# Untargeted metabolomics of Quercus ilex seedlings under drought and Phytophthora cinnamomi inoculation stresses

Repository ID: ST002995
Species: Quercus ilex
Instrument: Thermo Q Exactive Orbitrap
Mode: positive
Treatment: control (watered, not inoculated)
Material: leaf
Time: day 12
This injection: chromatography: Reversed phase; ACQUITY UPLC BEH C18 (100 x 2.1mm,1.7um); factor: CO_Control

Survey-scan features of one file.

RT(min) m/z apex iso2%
4.68 131.0489 3.3e6 -
4.68 425.1562 3.0e6 -
4.68 471.1532 2.4e6 -
4.68 151.0750 1.6e6 -
4.68 599.2704 1.6e6 -
4.68 790.4203 1.4e6 -
4.69 121.1009 4.4e6 -
4.69 137.0958 1.7e6 -
4.69 191.1426 1.4e6 -
4.69 167.1063 6.7e6 -
4.69 227.1636 3.3e6 -
4.69 171.1375 1.7e6 -
4.69 429.2085 1.7e6 -
4.69 155.1063 1.6e6 -
4.69 195.0985 1.5e6 -
4.69 125.0958 1.5e6 -
4.69 229.0904 1.5e6 -
4.70 197.0805 3.1e6 -
4.70 248.1851 2.5e6 -
4.70 410.2616 1.6e6 -
4.70 377.1448 1.5e6 -
4.70 402.1649 1.4e6 -
4.71 549.1932 4.4e6 8
4.71 231.0647 4.1e6 -
4.71 265.1428 1.6e6 -
4.71 209.1531 1.1e7 -
4.71 165.0543 4.1e6 -
4.71 193.0492 1.5e6 -
4.72 147.0437 3.0e6 -
4.72 213.1117 3.0e6 -
4.72 356.2536 1.8e6 -
4.72 171.1164 1.7e6 -
4.72 221.1531 1.1e7 -
4.72 153.1270 1.1e7 -
4.72 211.1299 7.0e6 -
4.72 404.2270 6.8e6 -
4.72 213.0773 3.0e6 -
4.72 145.1009 2.2e6 -
4.72 466.2272 2.2e6 -
4.72 205.0830 2.0e6 -
4.72 633.1073 1.9e6 -
4.73 449.1620 5.8e6 -
4.73 465.0654 4.4e6 -
4.73 203.1274 2.4e6 -
4.73 369.1513 1.5e6 -
4.73 487.0473 1.5e6 -
4.74 206.0808 4.1e6 -
4.74 385.1596 3.1e6 -
4.74 390.1151 4.3e6 -
4.75 263.0885 2.2e6 -
4.75 223.0962 1.9e6 -
4.76 507.2402 4.2e6 5
4.76 507.2040 3.0e6 -
4.76 467.1515 2.1e6 -
4.76 163.0386 1.4e6 -
4.77 401.1587 3.1e6 -
4.77 409.1099 2.1e6 -
4.77 411.1985 1.7e6 -
4.78 407.1442 3.2e6 -
4.78 371.2056 1.7e6 -
4.79 395.0942 9.6e6 3
4.79 105.0333 9.6e6 -
4.79 179.0699 9.5e6 -
4.79 373.1122 3.8e6 -
4.79 355.1017 2.9e6 -
4.79 453.1958 9.1e6 7
4.79 390.1387 5.6e6 -
4.79 255.0802 5.6e6 -
4.79 335.1330 4.7e6 -
4.79 516.2641 3.0e6 -
4.79 145.0855 2.7e6 -
4.79 373.1826 2.6e6 -
4.79 334.2218 2.2e6 -
4.79 524.1177 1.6e6 -
4.80 129.0543 4.8e6 -
4.80 395.1904 2.8e6 -
4.80 147.0648 1.7e6 -
4.80 448.1017 1.5e6 -
4.80 309.1174 4.0e6 -
4.80 317.1378 3.0e6 -
4.80 85.0282 2.7e6 -
4.80 213.1117 2.1e6 -
4.80 217.0723 1.6e6 -
4.80 249.1328 1.6e6 -
4.80 233.1379 1.4e6 -
4.80 273.0752 1.4e6 -
4.80 483.2427 1.4e6 -
4.81 443.0964 5.8e6 4
4.81 113.0594 2.7e6 -
4.81 95.0489 2.6e6 -
4.81 141.1271 2.4e6 -
4.81 195.1014 1.8e6 -
4.81 315.1796 1.5e6 -
4.81 197.1169 2.7e6 -
4.82 204.1591 5.6e6 -
4.82 271.0848 4.4e6 -
4.82 232.1902 4.4e6 -
4.82 223.0935 3.6e6 21
4.82 419.1514 2.6e6 -
4.82 83.0489 1.8e6 -
